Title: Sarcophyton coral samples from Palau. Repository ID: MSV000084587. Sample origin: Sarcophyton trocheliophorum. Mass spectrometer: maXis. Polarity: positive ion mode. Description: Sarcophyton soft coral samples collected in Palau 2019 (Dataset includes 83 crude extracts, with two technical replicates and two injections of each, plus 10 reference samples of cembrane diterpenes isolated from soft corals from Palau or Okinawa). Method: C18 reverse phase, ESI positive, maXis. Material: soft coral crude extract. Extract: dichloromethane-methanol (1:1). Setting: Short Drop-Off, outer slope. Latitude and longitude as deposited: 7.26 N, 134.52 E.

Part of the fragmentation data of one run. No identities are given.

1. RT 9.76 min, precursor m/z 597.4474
#Mass	RelativeIntensity %
163.050	4
226.932	5
325.205	7
339.181	18
340.186	4
341.200	13
343.213	10
551.404	14
552.412	5
565.424	6
580.443	6
594.415	6
595.432	100
597.446	44

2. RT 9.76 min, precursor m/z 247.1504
#Mass	RelativeIntensity %
93.036	5
107.027	5
124.059	100
125.062	5
145.942	5
148.061	18
165.090	15

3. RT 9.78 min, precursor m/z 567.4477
#Mass	RelativeIntensity %
168.077	100
169.080	8
282.267	8
310.302	4
564.455	3
564.599	3
565.418	3
567.447	30

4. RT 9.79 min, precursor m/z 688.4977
#Mass	RelativeIntensity %
166.063	3
234.130	3
368.248	14
369.253	4
432.249	100
433.253	24
434.251	4
685.445	3
685.508	6
686.009	3
686.444	2
686.510	3
688.491	7

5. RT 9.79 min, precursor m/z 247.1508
#Mass	RelativeIntensity %
83.024	4
107.029	11
118.920	4
119.054	5
124.058	100
125.061	6
148.062	26
149.064	4
165.090	10
245.139	6

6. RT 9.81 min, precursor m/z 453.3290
#Mass	RelativeIntensity %
187.016	100
188.019	13
205.026	3
451.218	2
453.326	14

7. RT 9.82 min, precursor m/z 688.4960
#Mass	RelativeIntensity %
319.172	10
336.318	5
368.249	20
369.248	8
432.249	100
433.251	31
434.250	10
494.493	6
685.454	20
685.504	41
686.006	20
686.442	13
686.517	25
688.500	38

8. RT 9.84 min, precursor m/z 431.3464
#Mass	RelativeIntensity %
149.071	12
151.050	13
163.088	21
165.031	10
165.067	100
166.071	9
167.047	32
175.087	9
177.068	22
191.086	16
193.064	9
205.103	21
207.084	8
429.369	14

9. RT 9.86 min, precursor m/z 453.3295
#Mass	RelativeIntensity %
184.872	3
187.016	100
188.018	15
205.027	6
453.325	10

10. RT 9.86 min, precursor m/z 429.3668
#Mass	RelativeIntensity %
149.071	11
163.088	21
165.067	100
166.072	10
167.046	8
177.067	13
177.104	5
191.086	14
205.102	17
219.119	10
233.137	7
367.178	6
427.295	7
429.366	12

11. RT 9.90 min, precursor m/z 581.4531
#Mass	RelativeIntensity %
107.055	11
159.092	22
171.093	13
173.110	21
187.125	10
211.131	12
225.148	9
267.196	38
284.226	11
285.206	19
325.202	72
326.208	21
579.436	15
581.451	100

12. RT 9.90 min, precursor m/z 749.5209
#Mass	RelativeIntensity %
184.051	16
185.056	2
313.266	3
325.203	15
326.208	3
383.355	3
493.273	8
494.279	2
497.305	15
498.306	3
581.454	16
582.459	7
583.459	2
749.520	100

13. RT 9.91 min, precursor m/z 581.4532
#Mass	RelativeIntensity %
145.074	13
147.091	13
157.076	10
159.094	15
173.109	9
185.110	8
211.130	13
267.196	34
284.224	12
285.206	10
325.202	100
326.207	21
579.440	16
581.453	78

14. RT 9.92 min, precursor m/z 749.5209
#Mass	RelativeIntensity %
109.073	2
184.052	14
313.266	2
325.202	18
326.204	5
361.265	2
493.273	6
497.304	14
498.310	5
581.452	14
582.456	6
583.456	2
747.530	2
749.522	100

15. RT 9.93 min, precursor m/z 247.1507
#Mass	RelativeIntensity %
117.928	4
124.058	100
125.062	10
148.061	31
165.089	9
188.073	5
189.089	6

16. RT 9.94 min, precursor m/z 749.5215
#Mass	RelativeIntensity %
127.010	1
184.052	5
239.220	1
313.263	2
314.265	1
383.357	1
475.323	1
493.274	7
494.276	2
497.305	16
498.307	5
499.308	1
747.546	1
749.520	100

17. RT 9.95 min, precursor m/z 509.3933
#Mass	RelativeIntensity %
84.993	3
95.052	3
236.219	2
256.247	12
256.287	2
283.249	14
309.151	2
339.182	7
340.190	2
341.200	5
356.380	3
507.321	3
509.393	100

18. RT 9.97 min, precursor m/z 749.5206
#Mass	RelativeIntensity %
184.051	4
239.223	1
309.233	1
313.263	3
314.267	1
383.358	1
475.325	1
493.275	9
494.283	2
497.305	17
498.309	5
499.309	1
746.615	1
749.521	100

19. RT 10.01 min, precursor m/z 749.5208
#Mass	RelativeIntensity %
161.109	6
184.052	72
185.055	10
383.361	10
474.176	5
493.283	8
497.310	19
579.435	7
612.496	58
613.504	22
614.507	8
746.597	9
747.576	13
749.519	100

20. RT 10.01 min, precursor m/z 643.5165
#Mass	RelativeIntensity %
262.238	41
264.254	22
280.249	25
500.479	50
501.481	22
502.493	36
503.504	10
518.491	60
519.492	24
520.507	35
581.459	11
582.459	10
640.462	10
641.477	100

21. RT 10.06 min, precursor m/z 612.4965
#Mass	RelativeIntensity %
107.053	1
121.071	1
152.008	1
180.042	1
313.198	1
332.245	1
358.196	1
594.477	1
609.409	1
609.437	1
609.487	1
609.671	1
610.447	1
612.496	100

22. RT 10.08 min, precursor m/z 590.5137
#Mass	RelativeIntensity %
81.035	25
95.053	22
133.073	23
145.075	24
173.112	21
245.212	20
257.211	53
274.239	49
280.250	81
281.255	18
554.497	31
587.461	23
587.549	100
588.552	56

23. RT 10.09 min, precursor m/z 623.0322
#Mass	RelativeIntensity %
262.239	35
263.243	8
280.250	6
351.951	6
393.963	20
413.972	11
415.966	8
455.983	15
475.987	17
477.984	23
540.004	78
541.008	10
558.013	22
623.032	100

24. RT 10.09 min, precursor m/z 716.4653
#Mass	RelativeIntensity %
184.052	2
325.204	2
424.240	2
460.219	17
461.224	5
462.218	5
463.223	1
497.278	1
581.453	2
680.487	1
681.483	1
714.498	1
714.543	1
716.465	100

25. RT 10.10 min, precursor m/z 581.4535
#Mass	RelativeIntensity %
107.054	16
133.074	5
145.075	3
147.091	4
159.093	6
161.108	3
173.110	5
211.129	3
267.196	5
325.203	100
326.207	23
327.214	4
579.439	6
581.453	53

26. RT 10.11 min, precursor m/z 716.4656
#Mass	RelativeIntensity %
184.051	2
325.204	2
424.234	1
460.218	22
461.224	5
462.214	6
463.212	2
497.278	2
581.450	1
680.488	1
681.492	1
713.560	1
714.480	1
716.465	100

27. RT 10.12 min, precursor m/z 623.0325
#Mass	RelativeIntensity %
262.239	28
289.929	8
331.942	13
393.965	17
413.972	15
415.968	10
455.986	17
475.986	18
477.986	36
540.003	80
541.004	7
558.015	26
621.445	7
623.030	100

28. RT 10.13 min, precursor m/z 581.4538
#Mass	RelativeIntensity %
107.055	21
121.073	4
133.074	5
135.090	4
145.075	4
147.090	4
159.092	7
173.110	4
267.197	5
325.203	100
326.207	22
578.449	7
579.437	14
581.454	54

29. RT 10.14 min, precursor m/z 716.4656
#Mass	RelativeIntensity %
184.051	3
424.237	3
428.372	2
460.219	31
461.221	7
462.216	12
497.276	17
498.279	8
577.499	2
581.450	2
713.500	4
714.487	4
714.543	4
716.466	100

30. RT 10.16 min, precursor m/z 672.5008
#Mass	RelativeIntensity %
352.252	21
353.255	6
416.253	100
417.256	28
418.255	7
672.502	5

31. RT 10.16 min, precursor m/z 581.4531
#Mass	RelativeIntensity %
107.055	5
133.073	3
147.089	4
159.093	5
173.108	5
323.187	10
325.203	82
326.206	23
327.219	17
329.235	5
578.446	8
578.504	5
579.438	86
581.452	100

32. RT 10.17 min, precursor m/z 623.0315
#Mass	RelativeIntensity %
369.194	9
393.964	17
413.971	9
415.966	12
455.980	15
475.989	19
477.983	31
478.987	6
540.005	81
541.005	11
558.015	29
620.466	6
621.450	10
623.032	100

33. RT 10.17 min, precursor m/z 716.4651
#Mass	RelativeIntensity %
121.074	5
147.092	5
184.054	7
460.217	32
461.222	6
462.216	11
463.221	5
576.493	38
577.497	24
578.502	9
713.485	12
713.555	13
714.557	12
716.466	100

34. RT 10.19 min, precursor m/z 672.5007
#Mass	RelativeIntensity %
218.134	2
352.252	21
353.256	6
416.253	100
417.256	27
418.254	6
672.500	3

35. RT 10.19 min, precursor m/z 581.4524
#Mass	RelativeIntensity %
107.054	4
121.072	3
147.091	5
171.093	4
173.111	5
323.189	6
325.204	38
326.206	10
327.218	12
328.221	3
578.438	4
578.501	3
579.440	100
581.454	87

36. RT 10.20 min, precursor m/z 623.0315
#Mass	RelativeIntensity %
331.942	10
393.962	16
413.967	8
415.965	12
455.981	12
475.990	15
477.984	28
540.004	76
541.008	8
558.015	32
558.482	27
563.437	5
621.455	7
623.032	100

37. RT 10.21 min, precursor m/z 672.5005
#Mass	RelativeIntensity %
218.133	2
352.251	25
353.256	8
416.253	100
417.256	27
418.253	7
672.500	12

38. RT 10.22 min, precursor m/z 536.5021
#Mass	RelativeIntensity %
94.032	3
250.237	9
256.249	4
262.238	100
263.241	19
280.250	17
281.253	4
518.492	3

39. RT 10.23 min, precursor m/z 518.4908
#Mass	RelativeIntensity %
94.032	2
250.235	7
251.240	2
256.248	3
262.238	100
263.242	20
280.250	17
281.252	3
515.355	3
518.489	2

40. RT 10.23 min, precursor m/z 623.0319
#Mass	RelativeIntensity %
331.943	10
393.962	15
413.971	9
415.965	10
455.980	11
475.989	19
477.985	24
540.003	78
541.007	9
558.016	25
558.484	100
559.485	18
621.445	8
623.032	89

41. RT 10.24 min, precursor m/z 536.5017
#Mass	RelativeIntensity %
94.032	3
250.237	9
256.247	4
262.238	100
263.241	21
264.246	3
280.250	19
281.254	4
518.491	3

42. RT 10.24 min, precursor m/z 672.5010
#Mass	RelativeIntensity %
352.252	30
353.255	6
416.253	100
417.257	25
418.253	7
672.502	18

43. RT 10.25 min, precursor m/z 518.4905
#Mass	RelativeIntensity %
94.033	4
250.238	8
256.249	4
262.238	100
263.242	17
280.250	14
281.252	3
515.348	2

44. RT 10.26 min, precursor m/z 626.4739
#Mass	RelativeIntensity %
84.994	12
367.213	5
369.231	9
371.213	8
541.008	12
558.484	100
559.487	41
560.491	15
623.031	96
623.461	18
624.032	28
624.467	9
624.520	11
626.479	13

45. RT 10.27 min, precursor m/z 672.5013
#Mass	RelativeIntensity %
218.132	2
352.251	32
353.255	7
416.253	100
417.256	26
418.254	8
672.500	20

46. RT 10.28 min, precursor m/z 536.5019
#Mass	RelativeIntensity %
94.032	5
121.071	4
233.209	2
250.237	5
256.246	3
262.238	100
263.242	24
264.253	5
280.251	14
281.280	4
282.264	13
318.785	2
518.491	4
534.446	3

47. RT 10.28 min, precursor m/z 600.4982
#Mass	RelativeIntensity %
131.058	22
133.074	24
147.091	24
159.093	31
161.109	26
225.146	39
243.126	23
253.178	55
281.175	49
299.187	78
341.197	67
343.214	30
597.450	100
598.451	82

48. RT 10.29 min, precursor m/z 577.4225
#Mass	RelativeIntensity %
159.092	2
196.073	2
319.209	1
321.172	17
322.179	4
323.186	4
324.185	1
325.202	1
339.183	3
340.183	1
574.406	1
574.458	1
575.453	3
577.422	100

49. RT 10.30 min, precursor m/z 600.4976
#Mass	RelativeIntensity %
131.020	18
145.076	16
147.090	16
158.940	19
177.070	14
183.094	15
281.176	25
299.187	26
341.199	66
342.203	15
343.218	43
579.435	16
597.448	100
598.456	60

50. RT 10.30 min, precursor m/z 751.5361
#Mass	RelativeIntensity %
185.020	1
203.032	1
243.068	1
311.248	1
313.265	2
341.206	1
475.330	1
495.290	6
496.292	1
497.306	17
498.311	4
581.457	1
749.560	1
751.536	100

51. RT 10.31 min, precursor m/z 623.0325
#Mass	RelativeIntensity %
269.924	7
331.944	11
393.965	18
413.969	11
415.964	11
455.983	20
475.989	22
477.983	39
540.005	81
541.006	10
558.015	23
558.485	8
621.454	7
623.033	100

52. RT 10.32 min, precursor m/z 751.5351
#Mass	RelativeIntensity %
147.090	2
239.221	3
311.246	2
313.261	2
475.322	1
495.287	9
496.293	3
497.308	17
498.309	5
499.321	1
581.453	1
691.509	1
749.565	1
751.535	100

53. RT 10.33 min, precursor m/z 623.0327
#Mass	RelativeIntensity %
269.924	7
289.932	7
331.943	13
393.961	17
413.970	12
415.965	9
455.983	14
475.988	15
477.984	28
540.004	74
541.008	9
558.017	26
621.444	7
623.031	100

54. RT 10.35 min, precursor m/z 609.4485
#Mass	RelativeIntensity %
107.057	1
207.025	1
296.317	1
310.301	1
327.221	1
353.198	18
354.202	4
355.210	2
606.375	1
606.502	1
607.372	1
607.459	3
607.528	1
609.448	100

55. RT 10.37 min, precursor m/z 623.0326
#Mass	RelativeIntensity %
289.930	5
331.944	9
351.951	6
393.962	12
413.970	12
415.969	11
455.983	13
475.990	16
477.984	29
540.004	79
541.006	9
558.015	23
621.441	7
623.033	100

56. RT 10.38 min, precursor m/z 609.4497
#Mass	RelativeIntensity %
107.936	2
184.102	2
282.265	2
299.292	2
310.297	2
341.199	5
353.202	22
354.202	5
355.228	2
371.172	2
549.423	7
606.475	2
607.434	9
609.448	100

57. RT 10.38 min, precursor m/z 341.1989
#Mass	RelativeIntensity %
121.050	6
121.070	8
152.084	6
187.092	7
294.228	5
301.064	6
339.182	18
341.200	100

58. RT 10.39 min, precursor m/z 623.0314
#Mass	RelativeIntensity %
307.192	5
331.941	7
367.213	9
393.964	15
413.969	9
415.968	8
455.982	16
475.988	15
477.985	25
540.005	89
541.007	10
558.014	25
563.438	5
623.032	100

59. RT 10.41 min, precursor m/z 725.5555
#Mass	RelativeIntensity %
337.261	3
347.205	1
361.259	1
420.250	2
469.310	38
470.312	9
471.315	2
495.264	1
593.514	3
685.442	6
686.441	3
722.547	4
723.516	2
725.556	100

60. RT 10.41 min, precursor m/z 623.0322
#Mass	RelativeIntensity %
331.943	7
353.948	7
393.963	14
413.971	12
415.966	11
455.982	13
457.982	7
475.987	21
477.984	33
540.003	90
541.005	10
558.016	25
563.441	10
623.032	100

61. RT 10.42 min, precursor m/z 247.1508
#Mass	RelativeIntensity %
107.031	10
124.059	100
125.060	9
135.944	11
148.062	16
150.943	5
165.088	8
189.094	7
204.095	5

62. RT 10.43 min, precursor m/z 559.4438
#Mass	RelativeIntensity %
203.096	16
459.350	100
460.353	30
461.359	5
557.464	6
559.440	4

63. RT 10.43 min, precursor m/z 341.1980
#Mass	RelativeIntensity %
121.073	7
133.073	7
209.058	5
215.122	6
339.179	24
341.196	100

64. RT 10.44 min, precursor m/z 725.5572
#Mass	RelativeIntensity %
337.256	1
347.204	1
469.309	35
470.312	10
471.312	2
571.363	1
593.509	3
594.518	2
685.437	4
686.444	2
722.555	3
723.544	2
723.620	1
725.556	100

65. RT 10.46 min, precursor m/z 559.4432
#Mass	RelativeIntensity %
203.096	22
204.101	2
284.281	3
362.256	3
459.351	100
460.355	33
461.358	6
559.436	3

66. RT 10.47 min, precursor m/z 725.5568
#Mass	RelativeIntensity %
104.075	3
161.108	3
347.217	5
420.252	2
469.312	46
470.312	12
551.327	2
608.405	2
685.443	6
722.568	7
723.356	3
723.500	3
723.552	5
725.556	100

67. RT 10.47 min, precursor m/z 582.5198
#Mass	RelativeIntensity %
85.068	15
109.070	29
127.097	15
181.113	41
239.220	80
240.223	15
281.208	18
302.234	14
323.185	16
325.202	63
327.220	25
474.308	29
579.435	100
580.443	82

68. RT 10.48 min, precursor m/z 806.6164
#Mass	RelativeIntensity %
803.620	1
806.616	100

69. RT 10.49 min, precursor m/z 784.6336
#Mass	RelativeIntensity %
259.227	19
276.255	100
277.258	25
294.268	13
328.310	18
329.315	6
424.371	15
586.557	32
587.560	15
588.573	11
604.566	19
605.570	11
766.622	12
767.625	7

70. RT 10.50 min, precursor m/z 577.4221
#Mass	RelativeIntensity %
81.036	1
123.088	1
163.050	1
317.201	1
319.200	1
321.172	2
323.187	1
325.204	2
327.217	1
339.187	2
574.441	1
575.408	2
577.422	100

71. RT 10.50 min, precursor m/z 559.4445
#Mass	RelativeIntensity %
105.039	34
123.049	12
145.077	12
179.083	13
203.096	29
204.101	13
243.123	14
302.273	12
459.355	90
460.349	31
538.522	14
556.429	13
556.526	13
557.453	100

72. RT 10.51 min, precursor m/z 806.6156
#Mass	RelativeIntensity %
641.513	1
738.568	1
803.565	1
804.615	1
806.616	100

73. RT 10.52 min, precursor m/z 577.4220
#Mass	RelativeIntensity %
161.110	1
321.176	1
325.205	2
575.410	2
575.490	1
577.421	100

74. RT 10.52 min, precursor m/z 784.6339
#Mass	RelativeIntensity %
259.229	16
276.255	100
277.257	15
294.268	11
328.311	24
394.359	7
406.359	7
424.373	14
586.552	28
587.559	15
588.565	8
604.569	14
605.574	12
766.623	9

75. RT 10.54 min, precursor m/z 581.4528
#Mass	RelativeIntensity %
145.077	3
264.258	2
282.266	5
323.184	2
324.354	2
325.202	23
326.207	7
327.188	4
327.237	2
328.222	3
578.427	10
579.385	2
579.435	10
581.453	100

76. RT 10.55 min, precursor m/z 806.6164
#Mass	RelativeIntensity %
119.057	2
226.936	2
245.099	2
369.356	2
737.565	3
738.565	4
739.587	2
802.609	2
802.657	2
803.618	3
803.669	2
804.598	2
804.704	2
806.617	100

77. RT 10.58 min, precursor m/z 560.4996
#Mass	RelativeIntensity %
197.112	2
209.094	2
237.092	2
301.204	3
302.265	2
309.210	2
459.355	2
557.450	7
558.432	3
558.479	3
558.520	3
560.500	100

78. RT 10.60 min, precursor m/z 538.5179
#Mass	RelativeIntensity %
252.252	15
253.259	2
256.250	3
262.237	3
264.254	100
265.257	23
266.263	2
282.266	25
283.268	6
520.509	2
536.611	8

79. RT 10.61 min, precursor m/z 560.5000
#Mass	RelativeIntensity %
137.031	6
237.093	6
301.202	5
302.268	15
492.993	5
557.481	18
558.446	9
558.512	8
560.502	100

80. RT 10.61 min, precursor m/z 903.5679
#Mass	RelativeIntensity %
503.241	21
537.245	26
538.254	51
539.256	13
565.242	31
566.245	17
581.273	14
606.250	8
607.257	26
625.265	100
626.266	39
885.560	37
886.557	26
903.571	94

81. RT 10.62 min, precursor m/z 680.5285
#Mass	RelativeIntensity %
325.205	3
360.280	15
361.286	3
362.292	4
399.240	14
424.279	36
425.283	5
609.489	4
616.528	27
617.530	17
618.517	3
677.457	4
678.517	4
680.528	100

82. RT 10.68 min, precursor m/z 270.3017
#Mass	RelativeIntensity %
85.066	3
88.042	3
102.098	5
105.040	4
184.182	4
186.201	34
187.206	4
193.076	3
226.238	14
270.300	100

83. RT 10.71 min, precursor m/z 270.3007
#Mass	RelativeIntensity %
102.095	3
107.056	3
184.184	5
186.200	52
187.202	6
203.044	3
226.234	16
230.095	3
230.123	3
268.252	3
270.302	100

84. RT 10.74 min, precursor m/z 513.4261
#Mass	RelativeIntensity %
256.248	9
257.250	2
272.281	1
274.263	1
283.252	11
284.248	1
311.279	2
345.230	1
356.380	6
385.226	1
510.590	2
511.209	3
511.289	1
513.425	100

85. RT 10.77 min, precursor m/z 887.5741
#Mass	RelativeIntensity %
531.237	11
548.238	5
549.244	5
591.259	100
592.264	43
593.266	10
608.261	14
609.270	47
610.271	23
820.634	7
869.561	11
870.569	7
885.559	9
887.573	29

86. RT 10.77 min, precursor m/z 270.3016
#Mass	RelativeIntensity %
102.095	2
131.058	2
145.080	2
184.184	5
186.200	34
187.205	4
214.087	2
226.236	11
230.124	3
268.252	2
270.301	100

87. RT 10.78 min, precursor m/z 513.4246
#Mass	RelativeIntensity %
181.062	1
256.247	17
257.252	3
273.254	1
274.263	2
275.263	1
283.249	16
284.253	3
297.109	1
312.284	1
356.380	5
357.385	2
510.586	2
513.424	100

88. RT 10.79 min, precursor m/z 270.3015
#Mass	RelativeIntensity %
83.051	4
97.070	3
100.080	3
102.095	4
111.087	2
128.117	3
129.047	2
186.201	28
187.205	2
226.234	18
230.121	4
254.230	3
268.244	3
270.301	100

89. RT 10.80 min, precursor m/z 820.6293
#Mass	RelativeIntensity %
635.542	1
753.561	1
759.534	2
760.536	1
761.539	1
817.616	1
818.602	2
818.710	1
820.630	100

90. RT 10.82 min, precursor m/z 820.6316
#Mass	RelativeIntensity %
383.359	1
496.321	1
613.555	1
759.536	1
760.530	1
817.560	1
817.618	1
817.653	1
818.609	2
820.631	100

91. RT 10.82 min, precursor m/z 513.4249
#Mass	RelativeIntensity %
81.035	2
229.228	1
256.247	17
257.254	4
274.260	1
283.251	17
311.278	2
356.384	3
357.385	2
510.589	2
511.411	1
513.424	100
